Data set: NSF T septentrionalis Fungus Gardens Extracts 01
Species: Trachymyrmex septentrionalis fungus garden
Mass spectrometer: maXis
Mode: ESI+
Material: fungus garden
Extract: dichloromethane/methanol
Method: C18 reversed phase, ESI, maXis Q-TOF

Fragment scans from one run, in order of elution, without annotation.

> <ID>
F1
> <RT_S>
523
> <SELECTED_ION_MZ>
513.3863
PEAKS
193.0504:3% 211.1587:2% 231.0294:2% 233.1121:3%
239.1298:2% 244.1220:2% 323.3083:2% 413.2976:9%
431.3099:37% 432.3087:11% 433.3088:3% 510.2898:2%
511.4466:2% 513.3863:100%

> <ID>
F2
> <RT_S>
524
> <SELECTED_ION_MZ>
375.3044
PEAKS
195.1156:50% 207.1185:16% 209.1329:45% 210.1337:18%
211.1516:28% 221.1342:20% 223.1480:19% 234.1404:22%
235.1488:68% 249.1618:100% 250.1703:72% 251.1768:62%
261.1620:20% 375.3006:63%

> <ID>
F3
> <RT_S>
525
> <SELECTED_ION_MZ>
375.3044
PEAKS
195.1165:20% 197.1318:27% 207.1161:21% 209.1306:56%
211.1469:21% 221.1330:23% 222.1381:21% 223.1492:38%
234.1393:34% 235.1476:71% 249.1622:95% 250.1700:100%
251.1782:54% 375.3079:90%

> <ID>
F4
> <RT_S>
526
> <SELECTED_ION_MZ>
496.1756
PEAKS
248.1055:11% 249.1098:4% 300.0475:11% 315.1739:10%
378.0977:93% 379.1002:24% 380.0956:10% 418.1264:22%
419.1349:6% 493.2705:4% 494.2835:22% 496.1742:100%

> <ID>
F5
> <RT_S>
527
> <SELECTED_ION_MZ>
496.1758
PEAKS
234.0919:10% 248.1047:30% 260.0176:8% 262.1209:19%
300.0526:8% 315.1740:17% 329.1880:10% 378.0975:100%
379.1019:10% 380.0942:8% 418.1303:23% 493.2601:9%
494.2839:70% 496.1741:66%

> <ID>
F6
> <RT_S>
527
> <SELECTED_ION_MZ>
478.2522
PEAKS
215.1505:3% 228.0966:3% 230.0985:7% 231.1193:4%
232.1129:3% 244.1111:7% 247.1740:3% 249.1273:3%
259.2388:7% 259.2712:3% 264.2919:3% 388.2049:4%
463.6525:3% 478.2527:100%

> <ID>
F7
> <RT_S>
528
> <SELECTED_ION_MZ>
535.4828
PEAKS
195.0663:6% 211.0560:4% 213.0720:9% 214.0801:4%
270.1002:3% 365.1878:4% 381.3269:3% 392.3864:6%
423.2068:6% 453.4023:8% 454.4060:4% 475.2973:4%
477.3124:12% 535.4836:100%

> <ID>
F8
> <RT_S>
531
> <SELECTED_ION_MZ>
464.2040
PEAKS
185.0069:11% 235.1566:10% 268.0826:12% 271.1542:10%
281.0865:10% 283.1449:20% 304.2555:9% 346.1248:30%
347.1284:17% 363.0897:10% 386.1597:37% 387.1492:14%
398.3367:9% 464.2087:100%

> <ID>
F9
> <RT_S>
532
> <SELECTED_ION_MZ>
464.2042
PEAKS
173.0943:5% 193.0994:7% 231.1500:4% 240.2709:7%
246.1572:6% 262.9890:5% 268.0796:9% 274.0694:4%
346.1242:31% 347.1266:9% 348.1229:8% 386.1543:14%
461.4079:4% 464.2017:100%

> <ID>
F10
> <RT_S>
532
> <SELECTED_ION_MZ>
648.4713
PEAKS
283.1648:18% 291.2298:23% 310.3104:48% 337.0984:22%
351.3112:22% 443.3592:19% 456.2914:37% 465.3046:20%
568.4218:100% 569.4296:52% 590.3959:99% 601.4067:18%
645.4491:22% 646.4279:68%

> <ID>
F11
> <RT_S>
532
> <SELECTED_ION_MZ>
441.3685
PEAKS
179.1421:55% 201.1592:64% 215.1447:64% 217.1174:75%
217.1521:59% 234.1192:58% 253.1928:82% 270.2007:55%
328.1916:81% 409.3484:56% 422.3023:63% 438.3909:60%
438.4119:61% 439.2937:100%

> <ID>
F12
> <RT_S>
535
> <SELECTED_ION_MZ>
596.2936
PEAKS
234.0997:4% 244.1089:11% 245.1159:5% 246.1344:4%
257.1209:4% 298.3120:5% 299.3128:4% 350.1508:10%
480.2328:5% 553.4145:3% 593.3975:4% 594.3177:4%
594.3734:3% 596.2927:100%

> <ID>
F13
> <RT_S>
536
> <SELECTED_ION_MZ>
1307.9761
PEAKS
451.3186:100% 452.3211:36% 469.3257:36% 470.3291:7%
879.6362:9% 880.6563:8%

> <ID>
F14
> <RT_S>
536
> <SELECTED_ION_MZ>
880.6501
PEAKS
377.3175:5% 451.3174:100% 451.3729:11% 452.3215:45%
453.3282:5% 469.3326:6% 470.3328:9% 878.5557:5%

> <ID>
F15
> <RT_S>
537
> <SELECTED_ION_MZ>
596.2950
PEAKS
223.1425:11% 232.1334:6% 244.1107:25% 245.1067:4%
299.3081:5% 311.1541:6% 360.1705:13% 365.1789:5%
381.2742:4% 467.2155:5% 480.2339:4% 593.3940:7%
594.3077:12% 596.2941:100%

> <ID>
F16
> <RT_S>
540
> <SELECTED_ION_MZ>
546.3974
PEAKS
183.0630:21% 185.0821:75% 203.0904:20% 208.1067:21%
218.1162:21% 233.1071:21% 260.1237:20% 267.1255:21%
371.2639:25% 434.2487:100% 490.3182:19% 543.4318:35%
544.3400:24% 544.4249:31%

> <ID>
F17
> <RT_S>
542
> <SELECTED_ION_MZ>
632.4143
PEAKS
211.1014:6% 266.1404:6% 271.2076:5% 290.1346:6%
293.1709:20% 308.1524:15% 433.2538:6% 460.2665:11%
516.3297:5% 572.3912:47% 573.3989:20% 576.3421:5%
630.3910:12% 632.4113:100%

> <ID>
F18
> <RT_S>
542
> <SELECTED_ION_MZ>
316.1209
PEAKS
197.0928:6% 217.0272:7% 225.0855:4% 232.0568:5%
233.2443:5% 238.1177:8% 240.0782:4% 252.1498:4%
260.0583:100% 261.0610:28% 262.0566:14% 286.0755:5%
300.0892:7% 301.0975:5%

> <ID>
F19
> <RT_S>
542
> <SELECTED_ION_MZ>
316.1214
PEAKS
196.0721:8% 197.0835:6% 214.0466:5% 217.0473:5%
231.0459:5% 254.1539:5% 260.0576:100% 261.0605:9%
262.0543:28% 263.0646:5% 272.0826:5% 300.0857:10%
316.1227:73%

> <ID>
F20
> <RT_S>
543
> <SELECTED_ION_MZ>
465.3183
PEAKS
166.0951:34% 194.0915:24% 215.1402:26% 241.0708:52%
295.2209:29% 303.1895:28% 309.2630:27% 351.1801:62%
353.1916:87% 354.1869:32% 403.3682:26% 446.1934:37%
462.5146:29% 463.3145:100%

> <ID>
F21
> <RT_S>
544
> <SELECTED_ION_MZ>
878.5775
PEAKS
184.0718:18% 259.1987:20% 415.1729:96% 416.1724:28%
471.2377:90% 472.2424:19% 527.2986:100% 528.3050:26%
563.2289:42% 581.2444:40% 583.3621:16% 619.2878:23%
731.4157:18% 876.5452:17%

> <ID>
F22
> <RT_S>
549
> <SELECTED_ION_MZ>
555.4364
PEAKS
181.1212:20% 182.1248:11% 206.1182:4% 208.1324:28%
209.1122:4% 234.1147:10% 236.1277:100% 237.1358:14%
252.1235:7% 254.1375:13% 313.2758:4% 386.2602:5%
446.2521:18%

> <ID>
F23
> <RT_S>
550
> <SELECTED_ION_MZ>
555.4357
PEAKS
181.1199:11% 206.1194:9% 207.1364:6% 208.1329:22%
209.1332:5% 234.1133:7% 235.1147:4% 236.1278:100%
237.1317:11% 254.1361:5% 334.1247:10% 446.2543:18%
553.4865:5%

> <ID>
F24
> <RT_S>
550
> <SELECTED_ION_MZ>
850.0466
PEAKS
300.2913:4% 338.3410:4% 575.5022:5% 578.2474:4%
589.5172:6% 650.5800:5% 787.5198:6% 808.0020:100%
809.0109:14% 809.0616:4% 846.5445:20% 847.5478:14%
847.6160:5% 848.5189:7%

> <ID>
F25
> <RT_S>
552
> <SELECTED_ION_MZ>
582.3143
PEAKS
208.1199:1% 217.0952:1% 234.0926:1% 236.1263:1%
236.1639:2% 277.1082:2% 278.1796:1% 302.1353:1%
308.2918:2% 329.1482:1% 470.2972:1% 580.2473:1%
580.4051:2% 582.3162:100%

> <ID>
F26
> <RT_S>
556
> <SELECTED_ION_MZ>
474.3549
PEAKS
250.1041:5% 251.1030:2% 308.2932:17% 362.2287:52%
363.2354:8% 364.3544:3% 474.3533:100%

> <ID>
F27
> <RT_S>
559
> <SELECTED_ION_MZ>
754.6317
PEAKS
184.0722:12% 364.3572:100% 365.3609:27% 366.3679:5%
388.3556:5%

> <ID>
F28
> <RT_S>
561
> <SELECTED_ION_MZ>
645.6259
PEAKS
281.1330:4% 312.3245:19% 334.3067:100% 335.3134:24%

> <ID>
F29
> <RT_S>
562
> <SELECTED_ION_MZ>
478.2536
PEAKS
181.0801:1% 247.1219:1% 308.2921:2% 315.7993:1%
340.3272:1% 341.2221:1% 360.1725:3% 362.1790:1%
365.2081:2% 389.3244:1% 390.3695:1% 476.2473:2%
476.4325:3% 478.2536:100%

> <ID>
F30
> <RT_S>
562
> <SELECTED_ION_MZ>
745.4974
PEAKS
184.0730:34% 195.0060:21% 267.2685:18% 379.2231:17%
491.3398:19% 601.5180:39% 602.5176:24% 603.5352:89%
604.5386:37% 663.4981:36% 685.4781:69% 686.4777:33%
687.4921:22% 745.4960:100%

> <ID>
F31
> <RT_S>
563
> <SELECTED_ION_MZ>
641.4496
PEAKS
235.1310:12% 263.1259:7% 267.0835:9% 281.1389:20%
291.1974:7% 303.0914:7% 317.1842:8% 335.1958:15%
388.2494:9% 392.2627:8% 477.3172:100% 478.3192:18%
639.5158:8% 641.4542:19%

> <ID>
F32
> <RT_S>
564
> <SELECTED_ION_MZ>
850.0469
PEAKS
309.1319:8% 576.5039:5% 791.4969:4% 807.9974:100%
809.0035:19% 846.5289:8% 847.5485:9%

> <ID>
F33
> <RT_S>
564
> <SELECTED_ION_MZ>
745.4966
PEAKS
184.0726:27% 195.0025:29% 300.1600:14% 379.2226:15%
603.5307:79% 604.5333:24% 605.5305:16% 663.4968:20%
664.5016:17% 685.4733:83% 686.4778:52% 687.4765:13%
742.4899:17% 745.4999:100%

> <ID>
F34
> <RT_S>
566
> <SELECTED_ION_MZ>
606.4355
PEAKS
217.1235:39% 235.1327:28% 245.1198:17% 258.1499:56%
276.1585:100% 277.1649:21% 322.1653:70% 323.1690:12%
336.1795:64% 337.1819:31% 434.2876:75% 435.2943:17%
494.3141:17% 606.4421:21%

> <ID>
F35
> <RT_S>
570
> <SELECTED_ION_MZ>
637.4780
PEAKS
223.1434:69% 251.1374:33% 269.1474:52% 311.1575:39%
353.2068:43% 363.2639:45% 381.2731:100% 382.2832:22%
423.2854:56% 441.2967:38% 465.3300:47% 553.4249:41%
577.4617:26% 637.4750:30%

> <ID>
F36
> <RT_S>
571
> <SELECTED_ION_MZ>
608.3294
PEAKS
238.1112:4% 244.1139:3% 248.1086:8% 262.1244:8%
276.1587:12% 304.1567:6% 322.1656:25% 323.1674:2%
388.2865:3% 434.2889:11% 435.2906:3% 494.2458:3%
606.4330:5% 608.3301:100%

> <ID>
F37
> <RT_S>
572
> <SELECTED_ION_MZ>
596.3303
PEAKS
244.1089:5% 364.1746:3% 593.2885:3% 593.3866:3%
594.3134:76% 594.3767:3% 596.3299:100%

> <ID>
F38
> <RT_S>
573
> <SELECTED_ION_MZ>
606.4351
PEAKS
258.1497:5% 276.1586:31% 277.1628:7% 304.1550:22%
305.1552:5% 322.1649:100% 323.1672:17% 388.2862:7%
434.2889:23% 435.2927:7% 546.4142:9% 606.4371:9%

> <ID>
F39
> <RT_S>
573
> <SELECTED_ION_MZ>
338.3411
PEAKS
224.1284:5% 226.0989:2% 233.1502:2% 241.0475:2%
255.1392:2% 256.2625:21% 257.2653:5% 258.2628:2%
269.1530:26% 270.1540:2% 282.2920:2% 284.2968:20%
296.3170:2% 338.3435:100%

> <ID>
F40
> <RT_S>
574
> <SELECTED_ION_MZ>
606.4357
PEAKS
192.0632:5% 217.1206:5% 276.1584:33% 277.1624:8%
304.1538:24% 305.1577:4% 322.1647:100% 323.1689:20%
388.2850:5% 416.2767:6% 434.2884:24% 435.2927:8%
546.4157:5% 606.4380:5%

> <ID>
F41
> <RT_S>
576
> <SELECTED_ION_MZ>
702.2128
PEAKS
223.0644:18% 225.0444:16% 285.0095:15% 299.0620:37%
341.0187:19% 355.0697:100% 356.0685:33% 357.0645:13%
359.0262:40% 417.2331:14% 429.0868:15% 563.4925:13%
575.5002:13% 700.3620:21%

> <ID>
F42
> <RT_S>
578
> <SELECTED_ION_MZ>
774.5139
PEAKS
184.0723:58% 185.0785:4% 334.1649:11% 335.1797:3%
352.1817:3% 602.3643:4% 662.3881:3% 663.3807:3%
693.9951:4% 712.4762:4% 714.4901:22% 715.4919:7%
772.5003:10% 774.5116:100%

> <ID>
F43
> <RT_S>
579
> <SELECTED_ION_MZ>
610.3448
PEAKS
360.1726:2% 608.3291:54% 610.3447:100%

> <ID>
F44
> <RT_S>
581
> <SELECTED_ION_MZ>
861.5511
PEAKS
415.1747:100% 416.1769:17% 471.2374:83% 472.2410:21%
527.2994:90% 528.3040:28% 563.2263:26% 564.2289:7%
581.2403:7% 583.3608:8% 619.2886:17% 675.3522:15%
731.4136:13% 861.5510:12%

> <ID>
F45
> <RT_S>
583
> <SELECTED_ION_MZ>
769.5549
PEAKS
184.0739:54% 242.1526:6% 288.1585:18% 306.1741:9%
316.1554:18% 332.1446:10% 334.1665:100% 335.1674:13%
352.1741:49% 353.1758:7% 390.2244:6% 421.2544:11%
712.4708:10% 714.4837:7%

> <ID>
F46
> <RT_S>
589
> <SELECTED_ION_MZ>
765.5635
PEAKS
277.1512:33% 305.1524:88% 306.1586:31% 317.2200:53%
323.1612:37% 345.2119:57% 362.2163:31% 389.2080:63%
390.2091:31% 421.2508:37% 547.4065:32% 705.5383:100%
706.5401:62% 765.5579:46%

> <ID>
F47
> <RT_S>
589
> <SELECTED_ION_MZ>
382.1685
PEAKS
165.9725:8% 166.9863:9% 199.9660:100% 200.1195:5%
200.9629:11% 201.9585:20% 241.1960:7% 284.2897:9%
297.3069:5% 300.2367:5% 338.1553:5% 340.3548:10%
354.3766:5% 380.3107:8%

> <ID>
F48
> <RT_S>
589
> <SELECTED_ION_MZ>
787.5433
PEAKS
184.0709:30% 314.1175:5% 392.3872:5% 393.3972:5%
675.4153:8% 705.5369:22% 706.5493:13% 707.5501:5%
727.5233:51% 728.5162:23% 729.5249:8% 783.5455:4%
784.5444:6% 787.5393:100%

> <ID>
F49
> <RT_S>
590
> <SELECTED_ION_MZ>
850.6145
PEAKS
240.1601:30% 258.1707:9% 276.1791:4% 497.3213:38%
498.3233:18% 515.3316:7% 619.4330:5% 791.5756:8%
808.0002:100% 809.0009:23% 810.0067:5% 847.5507:5%

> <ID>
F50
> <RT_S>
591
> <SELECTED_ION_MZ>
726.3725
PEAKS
244.1158:17% 245.1141:3% 246.1435:3% 247.1089:5%
291.1422:3% 360.1748:6% 364.1751:3% 494.2579:4%
551.5056:8% 589.5068:9% 723.5139:3% 724.3855:4%
724.5019:4% 726.3747:100%

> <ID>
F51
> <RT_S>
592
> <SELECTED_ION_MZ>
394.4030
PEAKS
198.1468:4% 240.1787:5% 268.1831:18% 310.3095:30%
311.3113:7% 312.3265:100% 313.3281:36% 392.3868:23%
394.4079:58%

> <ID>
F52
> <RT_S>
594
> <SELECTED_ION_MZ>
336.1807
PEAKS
167.9941:100% 168.0297:8% 168.9971:11% 169.9911:6%
223.1511:4% 224.1326:14% 256.2207:8% 256.2613:38%
257.2697:9% 269.1568:5% 299.1214:5% 308.1952:4%
319.1497:6% 321.3013:5%

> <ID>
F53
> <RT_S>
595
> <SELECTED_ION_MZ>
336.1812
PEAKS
167.9921:73% 191.1763:13% 198.1485:6% 212.2013:20%
224.1284:88% 256.2636:100% 334.2537:10% 336.1779:36%

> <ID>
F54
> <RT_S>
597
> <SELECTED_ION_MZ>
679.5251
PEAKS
233.1274:11% 279.1318:14% 391.2585:100% 392.2621:25%
409.2663:9% 465.3329:15% 466.3293:8% 483.3416:9%
521.3959:15% 522.3975:12% 567.4016:8% 595.4691:24%
596.4713:9% 679.5247:14%

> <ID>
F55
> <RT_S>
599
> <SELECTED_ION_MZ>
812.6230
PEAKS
259.2105:24% 277.2151:47% 294.2389:47% 333.1632:27%
356.3643:27% 398.3591:41% 432.3841:38% 614.5487:59%
632.5629:100% 633.5671:35% 650.5641:64% 651.5659:54%
808.5327:74% 812.6250:70%

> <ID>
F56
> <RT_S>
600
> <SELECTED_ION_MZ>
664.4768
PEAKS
203.1826:7% 278.1365:9% 288.1178:7% 380.2070:14%
396.2419:7% 398.2194:7% 440.2259:34% 492.3292:15%
493.3299:8% 508.3671:11% 552.3513:71% 553.3606:21%
661.4534:7% 664.4761:100%

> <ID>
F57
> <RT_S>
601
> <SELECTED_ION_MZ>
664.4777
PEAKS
278.1356:10% 306.1344:10% 380.2099:9% 394.2245:5%
396.2368:7% 440.2273:27% 441.2306:8% 492.3313:15%
493.3308:6% 552.3526:81% 553.3625:27% 554.3664:6%
662.5427:7% 664.4773:100%

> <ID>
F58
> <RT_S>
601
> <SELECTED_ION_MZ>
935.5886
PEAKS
597.2600:5% 607.2519:12% 639.2812:100% 640.2850:43%
641.2882:6% 653.2586:8% 656.2853:19% 657.2949:44%
658.2851:19% 875.5955:5% 917.5820:16% 918.5931:7%
933.6095:16% 935.5850:43%

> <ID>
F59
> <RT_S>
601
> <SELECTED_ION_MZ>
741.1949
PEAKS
239.0513:54% 239.0911:39% 241.0694:49% 262.2493:28%
299.0616:88% 300.0589:49% 341.0194:39% 355.0709:35%
359.0266:84% 360.0246:31% 415.0364:43% 416.0482:37%
551.5032:42% 708.3715:100%

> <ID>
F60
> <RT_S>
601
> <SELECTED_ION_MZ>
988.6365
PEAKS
335.1443:9% 377.1530:5% 403.2031:5% 404.2044:7%
432.2059:6% 450.2112:6% 507.2844:5% 567.3274:5%
928.6078:8% 929.5961:7% 984.6569:5% 985.7562:8%
986.6157:12% 988.6360:100%
